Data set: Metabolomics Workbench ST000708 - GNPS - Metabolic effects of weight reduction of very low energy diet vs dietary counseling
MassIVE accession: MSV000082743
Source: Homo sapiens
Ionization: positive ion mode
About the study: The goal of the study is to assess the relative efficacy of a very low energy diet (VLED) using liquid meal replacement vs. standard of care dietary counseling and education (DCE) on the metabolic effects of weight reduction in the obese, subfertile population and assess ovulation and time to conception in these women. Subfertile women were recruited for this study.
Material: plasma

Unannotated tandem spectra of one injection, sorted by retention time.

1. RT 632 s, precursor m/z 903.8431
Product m/z = 577.5138 578.5181 579.5238 580.5264 600.5063 601.5071 602.5183 603.5244 604.5299 605.5382 606.5425 607.5583 628.5366 629.5396 630.5404 868.7701 886.7818 900.9123
norm. int. = 444 721 924 697 1182 3145 6566 9643 9999 6526 5905 602 613 1322 1243 594 5471 431

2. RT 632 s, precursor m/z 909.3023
Product m/z = 561.5082 562.5408 579.5320 603.5288 604.5217 604.8455 605.5455 605.8643 606.8353 607.8463 608.8669 609.8676 625.5087 626.4974 627.5094 650.5193 650.5430 651.5153 651.5341 652.5265 664.6111 891.7534 892.7666 906.8290 906.8885 909.2922
norm. int. = 409 409 519 734 583 743 1061 955 2284 478 745 1065 485 486 1041 2748 534 3143 1933 1652 445 1287 386 974 519 9999

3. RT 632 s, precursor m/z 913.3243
Product m/z = 269.2381 287.2427 591.5298 592.5357 599.5106 607.8437 608.8582 608.9056 609.8645 610.8679 611.5035 611.8749 612.5003 612.8801 613.5200 613.8739 613.9018 614.5204 625.5173 626.5128 627.5359 639.5145 896.7684 913.3174
norm. int. = 100 119 623 887 157 136 2103 137 2237 1988 130 1110 166 952 130 193 176 260 244 336 102 162 170 9999

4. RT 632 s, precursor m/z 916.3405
Product m/z = 602.5169 610.8679 611.8774 612.8831 613.8873 916.3361
norm. int. = 156 298 3745 3335 1180 9999

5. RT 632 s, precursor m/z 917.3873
Product m/z = 611.8783 612.8850 613.8882 614.8924
norm. int. = 783 9999 5956 480

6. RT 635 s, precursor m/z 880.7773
Product m/z = 578.5167 579.5226 580.5277 581.5295 604.5398 605.5398 606.5451 607.5440 623.5012 863.7632
norm. int. = 1120 3636 3763 2316 464 1295 1815 1333 9999 739

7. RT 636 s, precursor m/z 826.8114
Product m/z = 524.4745 525.4738 551.5010 552.5065 553.5082 580.5370 581.5388
norm. int. = 986 1049 2517 8768 9999 666 1063

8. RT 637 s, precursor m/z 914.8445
Product m/z = 565.5214 591.5312 599.5048 601.5175 603.5383 613.5159 615.5319 617.5493 627.5334 629.5496 641.5504 897.7839
norm. int. = 704 1286 911 8292 1316 563 9999 9697 1352 460 878 2862

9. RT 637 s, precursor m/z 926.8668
Product m/z = 203.1783 269.2256 287.2363 339.2887 341.3041 577.5156 579.5321 603.5309 605.5488 625.5170 627.5330 653.5469 909.7868
norm. int. = 678 890 1253 762 839 871 1027 670 9999 4180 4087 1938 3209

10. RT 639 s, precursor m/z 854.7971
Product m/z = 524.4606 525.4958 551.4872 552.5005 553.5057 554.5106 555.5134 555.5538 577.5078 578.5225 579.5211 580.5289 581.5306 582.5438 583.5432 609.5542 854.7893
norm. int. = 167 130 340 750 1401 1319 623 119 121 651 1786 2470 1789 152 236 280 9999

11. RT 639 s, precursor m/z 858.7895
Product m/z = 509.4847 559.5068 561.5216 563.5365 573.4772 575.4868 575.5114 585.5234 587.5414 589.5465 599.5043 600.5021 601.5136 613.5500 841.7606 858.7798
norm. int. = 347 1507 3498 3098 519 141 257 2481 874 211 1122 690 854 356 2968 9999

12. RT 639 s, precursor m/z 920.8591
Product m/z = 88.1135 339.2945 551.5031 575.5016 577.5146 578.5221 579.0942 579.5271 603.5286 604.5334 605.5311 649.5145 663.5280 841.7699 859.7750 860.7669 876.8007 885.7479 920.8566
norm. int. = 1523 61 92 550 900 175 73 522 729 99 177 368 139 72 255 134 236 92 9999

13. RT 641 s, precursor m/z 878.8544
Product m/z = 575.5007 576.5045 577.5120 578.5203 579.5241 580.5357 581.5388 603.5316 604.5352 605.5392 607.5573 861.7729
norm. int. = 880 3097 5589 8683 9999 2681 2851 1680 6145 7401 455 832

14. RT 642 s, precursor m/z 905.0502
Product m/z = 601.5161 602.5193 603.5266 604.5348 605.5386 606.5512 607.5541 630.5502 631.5560 887.7926 901.9238
norm. int. = 1310 4331 7123 8635 9999 3751 4275 432 800 2122 442

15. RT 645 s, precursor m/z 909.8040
Product m/z = 623.5017 624.5034 625.5154 626.5206 651.5323 652.5361 892.7797 909.7922
norm. int. = 448 982 833 1659 1653 4084 291 9999

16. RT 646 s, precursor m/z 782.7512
Product m/z = 481.4615 495.4401 495.4635 509.4901 523.4706 537.5244 565.5577 765.7287 782.7520
norm. int. = 621 826 475 9999 1948 4985 3103 1412 4965

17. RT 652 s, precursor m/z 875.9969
Product m/z = 575.5194 575.5491 576.5220 577.5208 577.5518 578.5535 587.5317 588.5237 589.5275 589.5584 590.5570 593.5587 601.4962 601.5263 602.5251 603.5394 604.5250 858.7415 858.7726 858.8102
norm. int. = 3608 1849 9999 1726 2114 8480 635 572 636 509 2020 510 1349 1799 6547 3567 1656 461 3752 2160

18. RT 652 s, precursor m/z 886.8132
Product m/z = 315.2698 537.5215 563.5386 577.5221 579.5320 587.5399 589.5552 591.5694 599.5016 601.5200 603.5374 605.5516 613.5531 627.5331 628.5406 629.5416 851.7839 869.7939 886.8058
norm. int. = 96 1565 798 145 189 1539 2204 556 388 478 115 214 1822 632 478 690 106 2315 9999

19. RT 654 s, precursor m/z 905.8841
Product m/z = 576.5019 578.5175 603.5328 604.5358 605.5487 606.5508 607.5630 608.5666 631.5655 632.5676 888.8005
norm. int. = 615 575 5255 9973 5273 9999 1285 2694 433 1271 656

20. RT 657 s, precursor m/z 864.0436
Product m/z = 563.5384 564.5419 577.5143 578.5211 589.5535 590.5568 846.7957
norm. int. = 3718 6933 1272 2268 4633 9999 2556

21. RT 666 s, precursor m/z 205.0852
Product m/z = 63.9415 84.9984 85.9494 91.0752 119.9772 122.9356 122.9439 127.9540 128.9540 163.9619 163.9725 169.9654 170.9696 186.9934 187.9903
norm. int. = 1311 3022 1013 521 5087 1817 1817 4016 7929 7343 3847 4172 9999 747 6367

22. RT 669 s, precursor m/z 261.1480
Product m/z = 98.9747 99.9788 99.9882 100.9593 139.9963 140.0070 140.9698 141.0060 142.0889 158.9962 159.0369 159.9936 160.0297 160.0351 201.0614 242.9686
norm. int. = 9999 423 564 1699 1001 1001 2677 5023 1008 1066 2082 1427 1070 1070 3197 4175

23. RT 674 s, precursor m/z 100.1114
Product m/z = 55.0570 58.0674 83.0876 100.1142
norm. int. = 9999 1003 8734 9218

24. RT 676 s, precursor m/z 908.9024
Product m/z = 551.4991 579.5304 607.5624 635.5939
norm. int. = 2688 3697 9999 7776

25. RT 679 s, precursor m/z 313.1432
Product m/z = 91.0541 105.0254 121.0275 149.0226 205.0872 239.0615 269.0316
norm. int. = 7450 619 526 9999 2156 436 1362

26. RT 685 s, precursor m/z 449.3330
Product m/z = 59.0634 102.1306 350.3443 366.1983 432.3143
norm. int. = 9999 596 836 1675 817

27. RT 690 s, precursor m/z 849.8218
Product m/z = 537.5204 549.4824 550.4895 550.5047 552.5061 565.5609 575.5012 576.5092 577.4976 578.5119 578.5422 579.5327 593.5817 593.6276 604.5440 621.6100
norm. int. = 741 2227 1501 813 418 4627 1662 2772 683 1346 427 2566 9999 779 437 1174

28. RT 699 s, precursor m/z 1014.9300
Product m/z = 601.5139 603.5336 605.5457 629.5459 631.5698 685.6142 687.6219 689.6407 713.6424 715.6599 717.6726 997.9197 1011.6954 1014.9370
norm. int. = 529 625 71 619 97 93 319 246 493 1712 1038 300 83 9999

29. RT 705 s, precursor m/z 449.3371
Product m/z = 59.0626 389.0970 449.3421
norm. int. = 4504 250 9999

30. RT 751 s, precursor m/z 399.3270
Product m/z = 88.1132 102.1296 173.0969 180.9779 199.0726 255.1965 256.9649 279.0546 299.1627 338.9659 339.1613 381.3152 382.3607
norm. int. = 673 400 571 456 2660 512 4292 599 3197 9999 972 2909 442
